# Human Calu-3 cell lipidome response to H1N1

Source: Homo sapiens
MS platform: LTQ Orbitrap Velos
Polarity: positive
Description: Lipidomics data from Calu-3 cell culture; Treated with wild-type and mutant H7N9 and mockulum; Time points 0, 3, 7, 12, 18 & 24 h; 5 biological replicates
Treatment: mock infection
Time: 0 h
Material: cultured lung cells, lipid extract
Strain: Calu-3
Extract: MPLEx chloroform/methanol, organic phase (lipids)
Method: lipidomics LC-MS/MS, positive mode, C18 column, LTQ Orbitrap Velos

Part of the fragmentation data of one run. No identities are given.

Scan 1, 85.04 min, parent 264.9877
247.2267 / 1000
205.1635 / 378
219.1432 / 245
248.1470 / 152
181.0632 / 144
207.1371 / 144
223.0672 / 99
237.2254 / 92
222.0892 / 90
193.1035 / 90

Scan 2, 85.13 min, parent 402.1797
384.3997 / 1000
385.2849 / 348
342.2551 / 271
360.2047 / 220
366.2712 / 218
312.1994 / 198
344.0219 / 178
386.0183 / 166
358.2220 / 143
283.3342 / 125

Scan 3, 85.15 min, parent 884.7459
183.9926 / 1000
866.6949 / 552
867.7158 / 310
799.5543 / 214
824.5839 / 142
843.2646 / 127
698.3459 / 100
807.2405 / 92
825.6495 / 88
782.9432 / 78

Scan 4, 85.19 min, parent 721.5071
184.0182 / 1000
703.4651 / 856
661.3351 / 690
704.3365 / 353
595.4852 / 211
636.3060 / 166
185.0917 / 161
712.1930 / 123
662.6680 / 109
699.3030 / 100

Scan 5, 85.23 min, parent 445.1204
429.2293 / 1000
385.1733 / 772
427.3795 / 755
428.3998 / 472
436.8615 / 165
195.1660 / 157
401.2419 / 154
426.7566 / 142
403.1847 / 142
315.0133 / 130

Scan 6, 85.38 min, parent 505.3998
487.4103 / 1000
445.1487 / 381
496.7326 / 374
488.4066 / 312
446.1051 / 139
461.4015 / 139
463.4323 / 131
447.1740 / 117
489.2198 / 114
469.3653 / 71

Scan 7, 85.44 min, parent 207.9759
191.1246 / 1000
190.1337 / 865
189.2145 / 706
165.0587 / 607
193.0426 / 346
163.9995 / 268
180.1026 / 229
108.1495 / 224
126.0936 / 198
137.0032 / 190

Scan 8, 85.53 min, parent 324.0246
263.9528 / 1000
264.9576 / 555
306.1394 / 274
305.3073 / 191
307.0039 / 59
239.0614 / 41
296.2621 / 40

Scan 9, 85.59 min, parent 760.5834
183.9921 / 1000
742.7332 / 230
743.5758 / 137
547.3983 / 121
505.1641 / 87
700.5358 / 83
503.3090 / 65
741.9703 / 63
281.0607 / 62
725.5361 / 51

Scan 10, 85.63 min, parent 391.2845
279.1185 / 1000
148.9411 / 790
113.0432 / 252
261.0049 / 226
167.0570 / 166
71.0817 / 73
373.2752 / 58

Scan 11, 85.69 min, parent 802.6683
183.9682 / 1000
784.5125 / 193
744.0907 / 95
785.5209 / 52
786.4502 / 50
759.5541 / 47
766.6770 / 46
546.4879 / 42
690.5520 / 38
661.3799 / 37

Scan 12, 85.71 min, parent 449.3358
266.9859 / 1000
224.9784 / 639
205.9647 / 300
264.9775 / 291
304.9431 / 286
93.8598 / 239
399.8906 / 232
441.1039 / 223
124.0572 / 215
100.9597 / 211

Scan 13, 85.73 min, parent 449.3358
431.3693 / 1000
389.1584 / 459
391.1464 / 255
432.2865 / 230
291.2335 / 182
403.2871 / 173
406.1340 / 157
390.4444 / 140
141.1608 / 100
407.1426 / 98

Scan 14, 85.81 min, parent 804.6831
184.0059 / 1000
787.5353 / 256
591.3659 / 198
744.3738 / 174
786.5562 / 126
795.8900 / 68
548.5186 / 64
663.6097 / 59
185.0101 / 57
619.5988 / 56

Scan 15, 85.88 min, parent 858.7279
183.9882 / 1000
840.7963 / 215
841.5952 / 156
799.7944 / 68
800.8636 / 55
186.0408 / 48
771.7253 / 41
842.6509 / 32

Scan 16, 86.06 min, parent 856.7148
183.9676 / 1000
838.7695 / 56
797.6340 / 42
769.6058 / 31
592.6877 / 31

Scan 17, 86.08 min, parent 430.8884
320.8964 / 1000
318.8884 / 500
208.9018 / 118
210.8607 / 45
343.0091 / 45
413.2999 / 42

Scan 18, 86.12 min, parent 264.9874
222.9762 / 1000
264.9866 / 794
223.9778 / 425
224.9783 / 127
221.9922 / 77
247.9714 / 43

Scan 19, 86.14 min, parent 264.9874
247.2043 / 1000
246.1336 / 148
248.1160 / 128
205.0272 / 110
219.1171 / 97
123.0693 / 90
221.9879 / 83
181.1571 / 75
209.1796 / 73
149.0841 / 68

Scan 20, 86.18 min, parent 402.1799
383.4745 / 1000
384.3118 / 878
385.2759 / 827
342.0718 / 704
365.4347 / 477
360.2599 / 365
254.2267 / 309
325.3615 / 301
344.0620 / 285
271.2792 / 249

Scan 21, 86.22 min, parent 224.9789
207.1650 / 1000
208.1869 / 240
181.1804 / 223
182.2169 / 149
166.1873 / 125
84.0777 / 102
137.1204 / 102
139.0320 / 101
183.0676 / 73
124.1451 / 59

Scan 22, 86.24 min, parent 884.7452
183.9862 / 1000
866.7227 / 695
824.5270 / 387
825.7467 / 278
800.0961 / 208
867.5681 / 198
826.8883 / 179
628.7675 / 152
875.9622 / 140
841.5507 / 139

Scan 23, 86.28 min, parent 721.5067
703.3481 / 1000
184.0033 / 959
661.3890 / 540
704.4458 / 263
636.2074 / 251
663.1982 / 140
677.3755 / 134
665.2859 / 129
594.5861 / 120
659.4189 / 120

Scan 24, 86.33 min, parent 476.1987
459.2548 / 1000
458.4716 / 238
457.5291 / 106
416.2507 / 78
369.1306 / 74
418.2576 / 60
415.2496 / 48
443.1862 / 37
391.0843 / 36
417.2541 / 36

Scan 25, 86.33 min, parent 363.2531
242.9444 / 1000
267.0012 / 896
149.0230 / 771
307.1096 / 234
251.0465 / 233
302.9757 / 191
222.9769 / 189
305.0433 / 142
345.2224 / 142
265.0008 / 141

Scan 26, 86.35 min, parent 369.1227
149.0446 / 1000
327.0774 / 481
299.0610 / 418
281.0506 / 368
369.1243 / 342
167.0550 / 204
147.0654 / 83
337.0338 / 50
283.9081 / 46
106.0860 / 46

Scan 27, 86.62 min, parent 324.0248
263.9819 / 1000
264.9184 / 496
306.2496 / 239
305.2576 / 160
307.2325 / 46
280.9054 / 40
249.9720 / 37

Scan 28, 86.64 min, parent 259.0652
241.2010 / 1000
242.1657 / 726
199.1772 / 631
240.2245 / 607
217.1366 / 495
203.2099 / 481
231.2740 / 252
157.0086 / 246
177.0796 / 219
213.2055 / 219

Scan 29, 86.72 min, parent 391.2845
279.0736 / 1000
148.9682 / 845
113.0791 / 262
261.0150 / 198
166.9784 / 145
71.1057 / 60
373.2235 / 60

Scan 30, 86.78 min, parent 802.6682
184.0061 / 1000
784.6556 / 158
545.5616 / 67
742.7054 / 63
546.5394 / 43
785.5160 / 42
759.6349 / 41
518.4070 / 38
743.5134 / 36
579.6099 / 33
